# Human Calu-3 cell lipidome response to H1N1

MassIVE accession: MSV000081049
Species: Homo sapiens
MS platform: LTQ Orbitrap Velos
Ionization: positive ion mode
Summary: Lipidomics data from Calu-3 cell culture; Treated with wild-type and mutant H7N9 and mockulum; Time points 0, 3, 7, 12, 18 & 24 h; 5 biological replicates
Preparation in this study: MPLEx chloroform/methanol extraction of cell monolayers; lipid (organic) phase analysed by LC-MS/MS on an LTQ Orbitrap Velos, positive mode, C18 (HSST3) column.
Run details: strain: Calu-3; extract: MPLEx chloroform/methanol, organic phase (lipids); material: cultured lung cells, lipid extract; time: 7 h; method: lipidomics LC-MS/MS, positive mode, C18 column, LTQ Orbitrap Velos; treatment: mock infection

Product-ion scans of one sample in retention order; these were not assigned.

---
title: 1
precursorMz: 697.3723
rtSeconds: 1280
moz: [184.1193, 195.1509, 510.4344, 525.2779, 637.3885, 638.2839, 659.3931, 660.3473, 680.4658]
ab: [5, 4, 7, 7, 100, 6, 25, 6, 4]

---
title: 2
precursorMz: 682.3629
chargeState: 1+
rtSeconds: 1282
moz: [637.3920, 638.2582]
ab: [100, 6]

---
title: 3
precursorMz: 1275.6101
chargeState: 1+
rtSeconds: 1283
moz: [469.1013, 525.2448, 526.2434, 581.2406, 582.3168, 583.3320, 637.2766, 638.3253, 639.3423]
ab: [4, 8, 9, 26, 40, 13, 56, 100, 56]

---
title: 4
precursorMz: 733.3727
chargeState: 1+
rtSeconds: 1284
moz: [170.0229, 200.1779, 347.1500, 458.2724, 507.2072, 536.1055, 545.0360, 636.3622, 656.2417, 677.4268, 693.5410, 697.4573, 698.4094, 714.4529, 715.2684, 716.1780]
ab: [74, 7, 51, 35, 54, 20, 25, 89, 24, 14, 21, 35, 100, 48, 26, 99]

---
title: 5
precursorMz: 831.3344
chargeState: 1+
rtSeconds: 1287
moz: [427.2758, 491.0374, 517.1461, 684.5446, 703.0906, 707.5637, 711.5061, 746.1802, 763.5577, 800.6144, 804.3810, 813.7562]
ab: [28, 53, 20, 62, 26, 19, 31, 34, 33, 67, 45, 100]

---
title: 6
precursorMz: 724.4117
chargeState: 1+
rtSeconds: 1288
moz: [339.0419, 450.7474, 464.4866, 505.1888, 524.6459, 600.8146, 623.6966, 659.7852, 665.0198, 672.3944, 700.4646, 706.5607]
ab: [100, 85, 31, 83, 10, 18, 33, 58, 31, 32, 96, 17]

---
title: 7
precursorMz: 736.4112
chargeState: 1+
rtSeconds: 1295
moz: [435.1997, 466.5705, 548.1830, 551.5779, 578.5784, 625.0559, 633.4895, 634.1857, 636.2363, 646.5219, 658.1273, 659.4619, 663.4099, 676.3792, 677.6641, 679.0898, 681.3518, 693.2664, 697.5448, 705.4242, 708.7350, 717.5671, 719.3018]
ab: [8, 10, 8, 12, 12, 13, 17, 17, 7, 9, 12, 32, 63, 11, 13, 13, 43, 9, 17, 7, 15, 7, 100]

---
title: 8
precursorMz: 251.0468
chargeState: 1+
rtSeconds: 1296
moz: [85.1191, 107.1026, 117.1112, 119.0857, 135.1040, 175.1939, 177.0807, 189.1368, 193.0908, 195.2094, 205.1645, 234.1138]
ab: [13, 15, 9, 21, 68, 100, 41, 31, 23, 20, 17, 24]

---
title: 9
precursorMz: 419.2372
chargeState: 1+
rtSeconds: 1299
moz: [117.0916, 193.0946, 219.1255, 221.1520, 297.1328, 323.2585, 401.2862]
ab: [23, 26, 9, 48, 100, 3, 9]

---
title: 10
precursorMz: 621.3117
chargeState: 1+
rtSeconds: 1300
moz: [297.1047, 353.2083, 509.2294, 565.2828]
ab: [4, 68, 6, 100]

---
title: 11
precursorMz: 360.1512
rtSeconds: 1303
moz: [119.0410, 240.2244, 341.3123, 342.3070]
ab: [81, 100, 8, 13]

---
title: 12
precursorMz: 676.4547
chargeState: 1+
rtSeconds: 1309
moz: [184.0115, 533.6971, 564.6405, 617.5098, 620.3849, 640.3301, 658.5558]
ab: [100, 3, 4, 4, 23, 3, 5]

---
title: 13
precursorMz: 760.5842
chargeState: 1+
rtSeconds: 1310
moz: [183.9937, 280.9803, 283.1351, 431.1472, 503.0665, 505.2145, 543.4149, 547.4000, 575.5316, 606.6306, 675.2224, 676.2897, 700.4236, 701.2919, 702.2308, 742.5441, 743.5310]
ab: [100, 5, 4, 3, 4, 6, 4, 6, 10, 9, 9, 5, 4, 9, 4, 9, 28]

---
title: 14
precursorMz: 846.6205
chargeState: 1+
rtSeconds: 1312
moz: [184.1403, 398.3175, 447.1547, 451.2244, 490.4992, 562.2831, 564.8427, 573.5890, 605.4727, 628.3004, 660.3207, 661.6417, 663.4219, 694.7451, 695.6388, 706.4261, 710.0195, 726.2618, 728.4526, 747.9736, 748.7058, 759.5500, 760.2677, 761.4371, 762.2057, 770.4167, 775.5942, 787.4985, 802.4513, 803.3285, 810.6088, 812.8339, 817.1801, 828.5759, 829.5795, 830.4401]
ab: [9, 7, 4, 6, 4, 14, 4, 5, 5, 6, 10, 100, 7, 5, 7, 5, 7, 5, 6, 7, 22, 29, 6, 12, 5, 9, 6, 12, 14, 8, 7, 8, 4, 97, 14, 6]

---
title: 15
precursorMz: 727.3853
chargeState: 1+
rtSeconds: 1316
moz: [628.7090, 667.4454, 668.6663, 669.3484, 669.9808, 708.4896, 709.5593, 718.6534]
ab: [5, 19, 9, 100, 5, 3, 7, 4]

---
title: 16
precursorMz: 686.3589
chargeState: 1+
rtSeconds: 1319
moz: [220.9624, 295.0400, 330.2333, 340.9678, 343.1270, 355.1432, 356.1096, 415.1593, 429.0659, 430.3446, 431.0631, 459.3587, 468.3204, 470.0099, 482.4932, 524.3593, 536.3583, 540.0424, 543.7957, 546.0704, 556.6649, 558.4844, 565.6686, 583.4414, 601.2946, 626.2165, 627.2607, 628.1179, 629.4236, 630.5665, 648.1918, 650.4344, 655.8644, 668.3365, 669.5033, 671.0354]
ab: [10, 5, 12, 6, 6, 8, 6, 8, 38, 37, 100, 10, 7, 10, 6, 16, 6, 10, 6, 17, 9, 7, 8, 7, 18, 13, 19, 11, 11, 14, 7, 7, 15, 39, 58, 7]

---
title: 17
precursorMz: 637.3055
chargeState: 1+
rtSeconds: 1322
moz: [337.0233, 393.0857, 469.1173, 525.1795, 581.2423, 637.3044]
ab: [8, 17, 5, 41, 100, 13]

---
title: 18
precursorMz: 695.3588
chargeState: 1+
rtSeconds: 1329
moz: [184.0754, 268.1387, 295.2030, 299.1013, 353.3863, 361.1669, 396.2589, 439.9170, 477.5697, 507.3381, 508.3279, 525.4668, 546.4174, 549.5663, 557.4339, 569.3329, 571.8386, 593.5767, 597.4231, 607.7106, 610.3640, 617.5714, 622.3506, 635.1724, 636.0799, 637.4012, 650.7987, 651.4086, 652.0612, 659.4409, 660.4881, 662.5024, 676.7023, 677.5371, 678.2498, 679.9208]
ab: [30, 12, 20, 12, 15, 16, 11, 14, 11, 37, 32, 12, 18, 12, 10, 14, 13, 16, 22, 20, 100, 13, 27, 61, 18, 13, 14, 42, 16, 24, 16, 11, 11, 73, 23, 14]

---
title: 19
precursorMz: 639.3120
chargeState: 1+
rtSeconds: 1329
moz: [338.0261, 393.0858, 394.0894, 395.0910, 526.1827, 527.1854, 582.2453, 583.2480, 639.3109]
ab: [4, 5, 9, 8, 16, 34, 22, 100, 16]

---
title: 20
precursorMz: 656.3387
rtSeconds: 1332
moz: [145.1645, 271.2902, 282.0786, 297.2985, 322.1683, 353.3407, 385.4665, 425.0815, 426.2619, 467.9555, 471.1886, 473.3733, 482.5019, 515.2701, 516.3799, 553.2610, 570.5463, 571.9883, 574.3478, 578.8736, 579.8732, 583.2679, 596.2013, 597.4287, 598.8318, 600.3032, 613.4142, 620.5126, 621.6982, 626.3354, 638.4567, 639.5606, 646.9150, 647.6110, 648.2175, 652.0032]
ab: [8, 30, 11, 11, 7, 8, 7, 16, 9, 10, 7, 10, 14, 21, 10, 13, 25, 25, 11, 7, 18, 12, 12, 100, 19, 28, 10, 13, 11, 27, 92, 89, 24, 27, 15, 20]

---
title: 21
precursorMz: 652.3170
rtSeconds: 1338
moz: [146.9529, 184.1216, 185.0771, 224.0125, 283.1367, 324.2456, 366.0864, 413.0685, 430.4822, 434.2252, 435.9807, 464.2706, 467.4157, 480.3098, 505.4315, 506.1221, 519.4182, 520.5761, 528.3537, 535.2913, 552.0342, 554.4778, 567.0740, 577.6410, 588.8568, 590.4420, 592.2647, 595.5334, 596.4030, 611.1815, 616.1561, 630.1180, 634.3181, 635.3649, 639.2128, 642.9560]
ab: [4, 36, 14, 3, 4, 6, 7, 3, 4, 4, 6, 4, 5, 3, 8, 3, 3, 6, 3, 6, 8, 4, 20, 7, 5, 5, 20, 8, 28, 3, 7, 3, 31, 100, 4, 3]

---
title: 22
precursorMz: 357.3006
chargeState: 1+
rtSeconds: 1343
moz: [95.1110, 126.1013, 161.9875, 217.1727, 227.0907, 231.2140, 257.1186, 267.0140, 313.3557, 325.1020, 339.6752, 357.3057]
ab: [1, 1, 1, 1, 3, 1, 1, 4, 2, 1, 14, 100]

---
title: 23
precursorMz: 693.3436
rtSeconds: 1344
moz: [184.0730, 185.0768]
ab: [100, 12]

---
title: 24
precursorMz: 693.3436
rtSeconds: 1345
moz: [184.0654, 243.8749, 302.1731, 312.2100, 313.2400, 369.2828, 381.1465, 464.3768, 469.3432, 475.1451, 478.7076, 487.1982, 489.4511, 505.4073, 508.2036, 510.4039, 531.2922, 537.3615, 546.4110, 547.4013, 585.3542, 608.3724, 619.2745, 632.6339, 633.4803, 634.5508, 635.2961, 636.9558, 649.0362, 652.2651, 657.3866, 663.0671, 674.9021, 675.6199, 676.4339, 684.5392]
ab: [100, 6, 10, 9, 16, 9, 9, 11, 7, 9, 18, 7, 9, 17, 7, 8, 12, 13, 10, 23, 9, 8, 18, 38, 13, 13, 11, 25, 24, 11, 9, 16, 25, 72, 15, 13]

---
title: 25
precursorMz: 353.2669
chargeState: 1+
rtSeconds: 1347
moz: [95.0568, 99.1364, 109.1409, 111.1507, 125.1237, 137.0408, 141.0747, 149.1299, 151.1097, 163.1271, 165.1129, 175.0448, 177.1715, 179.1399, 191.1281, 193.1230, 205.1207, 207.2069, 219.0498, 221.2285, 229.1274, 233.1698, 261.1860, 267.1907, 271.2678, 275.3271, 281.1431, 287.2859, 291.2841, 293.1122, 307.1603, 309.3218, 311.2227, 335.1751, 335.7959, 336.4017]
ab: [14, 11, 65, 17, 19, 9, 17, 20, 33, 12, 36, 7, 10, 18, 50, 48, 13, 28, 15, 33, 7, 11, 8, 8, 9, 9, 10, 34, 12, 28, 8, 29, 9, 100, 7, 20]

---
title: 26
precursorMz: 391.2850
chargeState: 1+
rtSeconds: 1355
moz: [113.0717, 148.9825, 166.9755, 177.0893, 195.0942, 251.0216, 260.2285, 261.0969, 279.1003, 373.4016]
ab: [28, 78, 16, 3, 12, 34, 3, 28, 100, 10]

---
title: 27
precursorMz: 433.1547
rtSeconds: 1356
moz: [98.9842, 208.9529, 210.9498, 212.9464, 320.9189, 322.9158, 433.1530]
ab: [100, 27, 35, 4, 7, 6, 6]

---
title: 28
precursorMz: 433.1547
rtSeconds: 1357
moz: [208.9752, 210.9340, 235.2084, 318.9518, 320.8983, 321.9737, 322.8886, 323.9489, 377.0734, 415.2843]
ab: [5, 8, 5, 16, 100, 3, 73, 3, 25, 8]

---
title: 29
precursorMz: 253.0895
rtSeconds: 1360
moz: [111.0983, 141.0595, 147.0654, 151.1236, 167.1020, 169.0531, 174.9826, 176.9522, 179.2084, 192.9727, 195.0789, 207.1471, 209.0927, 210.9779, 217.2003, 235.1605, 236.2475]
ab: [4, 3, 4, 6, 3, 6, 16, 8, 4, 31, 38, 11, 4, 54, 21, 100, 8]

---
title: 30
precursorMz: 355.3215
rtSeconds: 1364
moz: [103.1354, 109.1022, 127.1383, 137.0181, 165.1295, 175.1528, 180.1409, 191.1505, 197.1014, 205.0994, 239.2630, 242.2044, 255.1178, 257.1915, 266.9421, 267.8995, 280.1049, 281.2532, 285.1548, 289.3510, 295.1711, 296.2181, 299.2035, 309.0872, 313.3906, 319.1288, 320.0686, 323.3607, 337.2608, 338.2475, 338.9786]
ab: [6, 11, 11, 3, 4, 14, 4, 4, 3, 3, 12, 4, 15, 3, 94, 7, 4, 5, 6, 8, 100, 4, 12, 5, 11, 13, 4, 6, 91, 15, 7]

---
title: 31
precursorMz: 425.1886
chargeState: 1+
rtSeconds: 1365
moz: [175.1382, 201.2119, 211.1321, 265.1748, 267.2694, 297.1794, 307.0905, 309.3507, 313.2790, 327.2856, 343.1359, 351.2680, 365.2655, 367.3578, 369.2714, 379.2731, 382.0929, 383.1682, 389.1708, 397.1451, 407.2523, 408.4114, 416.8663]
ab: [5, 6, 5, 5, 12, 5, 6, 7, 7, 8, 5, 7, 48, 7, 12, 6, 6, 57, 10, 12, 100, 21, 10]

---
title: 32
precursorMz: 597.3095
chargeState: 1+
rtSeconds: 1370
moz: [204.9930, 211.1206, 219.0656, 296.1938, 309.3135, 342.9002, 387.2440, 393.4011, 394.1108, 407.1759, 409.1544, 411.6833, 419.0276, 424.1391, 445.3221, 451.2580, 469.1642, 471.1697, 475.3194, 500.3961, 504.3092, 508.1110, 512.3467, 523.2775, 524.7961, 529.2889, 541.2605, 549.6079, 553.0229, 555.2756, 561.2698, 565.2687, 574.9298, 578.6380, 579.4918, 580.4849]
ab: [11, 10, 12, 8, 14, 9, 9, 16, 8, 7, 8, 7, 9, 8, 8, 19, 9, 11, 8, 10, 11, 14, 19, 9, 7, 12, 16, 8, 7, 10, 20, 8, 13, 20, 86, 100]

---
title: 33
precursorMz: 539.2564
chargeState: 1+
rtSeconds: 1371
moz: [159.0164, 174.9411, 231.0081, 253.0622, 483.1983]
ab: [36, 12, 29, 17, 100]

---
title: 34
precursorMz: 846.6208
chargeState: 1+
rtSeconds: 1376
moz: [184.0609, 367.1265, 411.2026, 461.5214, 464.3505, 482.4685, 483.3332, 492.3618, 562.1257, 564.3349, 578.5667, 590.3956, 620.2528, 639.5728, 661.7058, 738.5320, 748.7014, 759.6069, 761.3838, 768.3934, 773.3975, 774.7231, 785.4384, 786.3951, 787.5858, 791.4077, 800.4287, 802.6161, 804.8113, 810.4935, 811.5570, 814.5154, 816.6044, 828.5919, 829.5798, 836.7533]
ab: [12, 5, 6, 4, 8, 7, 10, 6, 6, 4, 4, 5, 4, 4, 100, 4, 8, 11, 4, 4, 5, 8, 4, 13, 24, 5, 6, 7, 5, 18, 5, 7, 6, 57, 19, 5]

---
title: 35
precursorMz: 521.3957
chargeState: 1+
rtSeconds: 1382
moz: [207.1230, 221.0531, 264.9250, 269.1564, 309.1519, 311.0902, 313.1284, 321.0709, 327.1997, 377.6788, 391.3546, 399.0253, 401.3327, 403.3322, 407.4936, 415.0825, 417.2293, 425.4112, 433.3115, 435.2241, 441.4637, 443.2993, 461.0286, 461.9956, 462.6757, 463.3453, 465.1444, 475.4592, 476.9384, 477.8014, 485.4546, 486.2417, 489.6518, 503.3245, 504.3698, 512.7860]
ab: [12, 5, 7, 7, 8, 5, 14, 3, 31, 4, 5, 5, 7, 4, 6, 8, 9, 5, 7, 3, 4, 12, 87, 23, 4, 17, 6, 7, 24, 4, 8, 6, 4, 100, 80, 20]

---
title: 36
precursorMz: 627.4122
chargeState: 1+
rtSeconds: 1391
moz: [219.2643, 280.9869, 299.0212, 309.1760, 315.1691, 341.2419, 353.0323, 357.3058, 368.8729, 372.1471, 409.3420, 424.2026, 451.0268, 452.2500, 471.3225, 483.2935, 493.0789, 495.0302, 519.7667, 529.5197, 535.5288, 541.2616, 542.2905, 543.0363, 545.1433, 557.4866, 565.4482, 567.2366, 569.3892, 583.1473, 585.0610, 591.0952, 602.1339, 604.4977, 609.5898, 610.8611]
ab: [15, 7, 5, 8, 7, 100, 8, 7, 13, 6, 15, 7, 9, 10, 9, 6, 8, 7, 9, 9, 10, 15, 20, 6, 10, 6, 6, 25, 35, 21, 19, 12, 7, 7, 42, 12]

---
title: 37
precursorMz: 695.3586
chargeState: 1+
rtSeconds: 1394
moz: [184.0458, 185.0340, 321.2711, 337.2908, 356.9648, 413.2759, 421.3551, 438.9554, 487.9237, 495.5397, 508.3752, 525.9182, 535.8685, 537.3993, 554.4441, 555.2782, 557.5154, 580.2303, 590.2383, 597.5369, 610.0897, 613.9518, 635.3682, 636.5058, 637.4662, 651.1289, 651.7319, 658.8254, 660.3395, 663.6288, 672.4797, 673.2908, 676.5456, 677.3843, 678.3333, 686.6695]
ab: [44, 14, 12, 12, 17, 26, 11, 21, 13, 12, 13, 12, 16, 18, 12, 12, 29, 30, 14, 76, 20, 17, 44, 43, 12, 19, 16, 12, 24, 29, 23, 12, 50, 100, 25, 18]

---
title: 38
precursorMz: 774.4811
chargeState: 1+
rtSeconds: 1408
moz: [184.0025, 339.3130, 405.3403, 501.2021, 518.2396, 547.5903, 556.3917, 615.5320, 688.9430, 714.5144, 715.5743, 718.5383, 756.4520, 757.6234]
ab: [100, 4, 4, 3, 5, 3, 3, 3, 8, 3, 6, 8, 21, 10]

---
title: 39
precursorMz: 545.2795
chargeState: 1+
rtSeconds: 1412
moz: [435.1677, 487.3727, 527.3586]
ab: [100, 5, 10]

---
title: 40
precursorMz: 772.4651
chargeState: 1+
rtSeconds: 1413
moz: [183.9606, 184.8059, 465.2677, 495.4934, 507.3120, 508.3958, 526.2489, 554.3636, 610.6341, 619.3631, 666.9326, 669.3225, 685.3062, 710.7693, 713.6023, 714.3385, 728.6707, 729.4410, 744.5430, 754.5516, 755.9680]
ab: [100, 3, 4, 3, 4, 6, 7, 34, 3, 5, 4, 4, 4, 4, 10, 4, 4, 6, 29, 21, 8]
